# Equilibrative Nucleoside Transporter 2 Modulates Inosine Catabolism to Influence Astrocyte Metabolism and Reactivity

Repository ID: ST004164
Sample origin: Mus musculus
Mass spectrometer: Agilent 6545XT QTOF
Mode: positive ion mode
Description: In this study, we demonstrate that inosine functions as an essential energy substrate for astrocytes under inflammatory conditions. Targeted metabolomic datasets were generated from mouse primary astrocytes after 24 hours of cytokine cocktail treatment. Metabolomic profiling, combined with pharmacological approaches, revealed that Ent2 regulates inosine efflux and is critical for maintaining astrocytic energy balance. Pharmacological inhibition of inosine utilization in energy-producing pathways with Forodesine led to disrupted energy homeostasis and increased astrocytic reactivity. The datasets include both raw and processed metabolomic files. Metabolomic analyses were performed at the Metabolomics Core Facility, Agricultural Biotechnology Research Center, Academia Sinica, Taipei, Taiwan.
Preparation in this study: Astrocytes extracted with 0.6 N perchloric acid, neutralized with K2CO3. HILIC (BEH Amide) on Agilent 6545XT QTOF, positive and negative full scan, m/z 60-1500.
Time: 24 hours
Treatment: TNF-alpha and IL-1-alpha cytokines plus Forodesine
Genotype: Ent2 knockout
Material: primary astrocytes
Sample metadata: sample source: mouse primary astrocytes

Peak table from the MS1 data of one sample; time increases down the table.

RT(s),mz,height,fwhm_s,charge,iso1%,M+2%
496,857.871,2.5e2,3,-,-,-
498,111.080,3.9e2,4,-,-,-
499,100.075,3.0e2,3,-,-,-
500,79.054,3.8e2,15,-,-,-
500,90.110,3.5e2,10,-,-,-
500,124.076,2.8e2,4,-,-,-
501,125.071,3.5e2,3,-,-,-
501,375.097,2.9e2,5,-,-,-
502,137.097,3.4e2,6,-,-,-
503,140.126,3.2e2,3,-,-,-
503,210.196,2.5e2,4,-,-,-
504,129.101,3.3e2,9,-,-,-
504,115.076,5.0e2,137,-,-,-
505,200.094,4.7e2,3,-,-,-
505,109.064,3.8e2,3,-,-,-
506,113.113,4.0e2,2,-,-,-
506,139.075,3.6e2,25,-,-,-
507,116.071,2.9e2,5,-,-,-
508,130.159,3.9e2,31,-,-,-
508,101.060,4.1e2,129,-,-,-
509,100.076,2.6e2,5,-,-,-
509,90.111,2.9e2,7,-,-,-
510,79.054,3.7e2,16,-,-,-
510,421.328,2.8e2,2,-,-,-
511,153.091,3.3e2,7,-,-,-
511,304.898,3.8e2,12,-,-,-
512,108.080,3.0e2,14,-,-,-
513,140.126,2.7e2,6,-,-,-
514,991.921,4.5e2,16,-,-,-
515,399.347,3.7e2,34,-,-,-
516,421.328,3.2e2,3,-,-,-
516,901.839,6.9e2,7,-,-,-
516,113.109,5.4e2,30,-,-,-
516,137.096,2.9e2,4,-,-,-
517,763.404,4.3e2,10,-,-,-
517,125.071,3.0e2,3,-,-,-
520,121.101,4.1e2,47,-,-,-
520,763.478,3.2e2,4,-,-,-
521,55.054,5.5e2,32,-,-,-
521,992.120,4.4e2,36,-,-,-
521,84.045,4.1e2,4,-,-,-
522,901.928,5.4e2,46,-,-,-
524,992.320,3.3e2,7,-,-,-
524,155.069,2.8e2,4,-,-,-
524,156.147,3.4e2,12,-,-,-
525,130.159,3.6e2,12,-,-,-
526,91.054,5.1e2,87,-,-,-
527,304.898,3.4e2,23,-,-,-
527,156.961,2.9e2,7,-,-,-
527,79.054,2.7e2,5,-,-,-
527,109.064,5.2e2,2,-,-,-
527,128.126,3.1e2,3,-,-,-
527,375.097,3.0e2,12,-,-,-
528,992.221,3.7e2,10,-,-,-
529,111.080,4.5e2,7,-,-,-
529,143.154,4.3e2,56,-,-,-
530,205.035,3.2e2,18,-,-,-
530,153.091,2.7e2,4,-,-,-
530,107.086,3.3e2,13,-,-,-
531,902.202,6.1e2,13,-,-,-
532,137.097,2.8e2,9,-,-,-
532,139.075,2.9e2,7,-,-,-
533,155.069,3.6e2,5,-,-,-
533,116.071,2.7e2,6,-,-,-
534,992.318,3.6e2,15,-,-,-
534,99.099,3.3e2,12,-,-,-
534,114.092,3.2e2,9,-,-,-
535,128.070,2.8e2,5,-,-,-
536,261.191,3.7e2,5,-,-,-
536,140.126,2.6e2,9,-,-,-
536,174.160,1.4e3,13,-,-,-
536,109.064,4.0e2,8,-,-,-
536,991.820,3.4e2,4,-,-,-
537,100.075,3.5e2,13,-,-,-
537,375.098,3.2e2,14,-,-,-
537,175.119,3.0e2,7,-,-,-
537,156.147,3.4e2,4,-,-,-
538,105.103,4.3e2,12,-,-,-
538,157.134,4.0e2,8,-,-,-
538,127.074,2.9e2,20,-,-,-
539,263.145,1.1e3,20,-,-,-
539,902.019,9.7e2,7,-,-,-
539,992.019,6.2e2,8,-,-,-
539,320.873,2.6e2,4,-,-,-
539,686.283,7.7e2,16,-,-,-
540,902.110,6.2e2,15,-,-,-
540,901.837,6.3e2,15,-,-,-
540,177.094,3.9e2,11,-,-,-
540,124.076,3.3e2,5,-,-,-
541,275.207,1.2e3,8,-,-,-
541,707.262,6.8e2,13,-,-,-
541,511.199,5.0e2,18,-,-,-
541,156.961,3.3e2,7,-,-,-
541,128.126,3.6e2,11,-,-,-
542,172.181,3.5e2,5,-,-,-
543,992.219,4.0e2,15,-,-,-
543,156.149,3.3e2,10,-,-,-
543,147.168,2.8e2,3,-,-,-
544,400.648,5.6e2,15,-,-,-
544,165.055,2.6e2,6,-,-,-
544,113.109,3.2e2,4,-,-,-
544,137.097,3.1e2,2,-,-,-
545,125.071,3.7e2,3,-,-,-
547,100.075,2.9e2,6,-,-,-
547,112.076,4.1e2,3,-,-,-
548,111.080,4.8e2,13,-,-,-
549,156.961,4.4e2,6,-,-,-
549,130.159,3.2e2,18,-,-,-
549,99.099,2.7e2,7,-,-,-
551,78.984,9.9e2,180,-,-,-
551,104.107,4.3e2,50,-,-,-
551,902.019,3.8e2,10,-,-,-
552,109.064,4.2e2,10,-,-,-
554,137.096,2.8e2,5,-,-,-
557,125.071,2.8e2,3,-,-,-
558,250.987,3.6e2,6,-,-,-
558,130.159,3.4e2,7,-,-,-
558,81.913,6.4e2,278,-,-,-
558,1110.823,2.6e2,5,-,-,-
559,252.163,1.0e3,9,-,-,-
559,127.075,2.8e2,12,-,-,-
560,122.096,2.8e2,7,-,-,-
560,252.665,3.4e2,5,-,-,-
561,84.045,3.6e2,49,-,-,-
563,147.169,3.1e2,8,-,-,-
564,544.676,3.4e2,2,-,-,-
564,142.142,3.1e2,13,-,-,-
564,375.097,3.0e2,19,-,-,-
565,111.080,5.0e2,6,-,-,-
565,544.878,3.9e2,4,-,-,-
565,1110.734,2.9e2,4,-,-,-
565,128.126,2.8e2,4,-,-,-
566,122.095,3.1e2,4,-,-,-
567,411.675,3.5e2,5,-,-,-
567,1112.909,3.2e2,3,-,-,-
567,330.232,1.3e3,46,-,-,-
567,153.091,3.8e2,33,-,-,-
567,139.075,3.5e2,11,-,-,-
567,125.071,3.0e2,10,-,-,-
569,79.054,3.4e2,10,-,-,-
569,250.987,2.9e2,11,-,-,-
570,100.076,2.7e2,3,-,-,-
571,138.951,3.0e2,9,-,-,-
573,130.142,3.5e2,8,-,-,-
573,375.097,3.5e2,10,-,-,-
574,119.087,3.0e2,8,-,-,-
574,1118.176,2.5e2,3,-,-,-
574,128.126,2.5e2,3,-,-,-
575,79.054,3.1e2,7,-,-,-
575,116.070,3.0e2,7,-,-,-
575,108.044,2.9e2,4,-,-,-
576,153.091,3.8e2,8,-,-,-
576,73.085,3.2e2,5,-,-,-
576,138.066,4.2e2,28,-,-,-
576,195.138,2.4e2,5,-,-,-
577,421.328,2.9e2,11,-,-,-
577,127.075,3.4e2,10,-,-,-
578,147.169,3.1e2,4,-,-,-
579,235.060,5.3e2,159,-,-,-
579,111.080,4.6e2,10,-,-,-
580,165.054,3.0e2,5,-,-,-
581,137.096,3.7e2,12,-,-,-
582,153.091,3.0e2,5,-,-,-
582,139.075,3.0e2,9,-,-,-
582,138.066,4.1e2,16,-,-,-
582,122.096,2.6e2,4,-,-,-
583,113.060,4.6e2,149,-,-,-
584,142.142,4.1e2,7,-,-,-
584,375.097,3.4e2,5,-,-,-
585,111.081,4.2e2,3,-,-,-
587,109.064,3.8e2,5,-,-,-
587,155.069,3.0e2,3,-,-,-
588,320.873,2.7e2,8,-,-,-
589,212.095,6.1e2,183,-,-,-
590,111.080,4.8e2,5,-,-,-
590,107.086,3.7e2,8,-,-,-
590,153.138,3.4e2,11,-,-,-
590,250.986,3.4e2,10,-,-,-
590,413.265,2.7e2,6,-,-,-
590,73.084,3.2e2,11,-,-,-
591,375.097,3.3e2,2,-,-,-
591,127.074,3.0e2,7,-,-,-
592,128.070,2.9e2,3,-,-,-
592,130.159,2.6e2,3,-,-,-
592,100.076,3.5e2,4,-,-,-
593,165.054,2.9e2,2,-,-,-
594,79.054,3.3e2,10,-,-,-
595,250.986,3.1e2,8,-,-,-
595,143.154,3.3e2,12,-,-,-
595,155.070,3.0e2,3,-,-,-
596,109.064,3.8e2,6,-,-,-
597,138.951,3.1e2,5,-,-,-
598,203.223,3.8e2,16,-,-,-
599,125.071,2.5e2,4,-,-,-
599,107.086,3.3e2,8,-,-,-
599,375.098,2.6e2,3,-,-,-
600,122.096,4.4e2,7,-,-,-
601,176.092,3.6e2,14,-,-,-
601,139.075,3.5e2,5,-,-,-
601,121.064,2.6e2,3,-,-,-
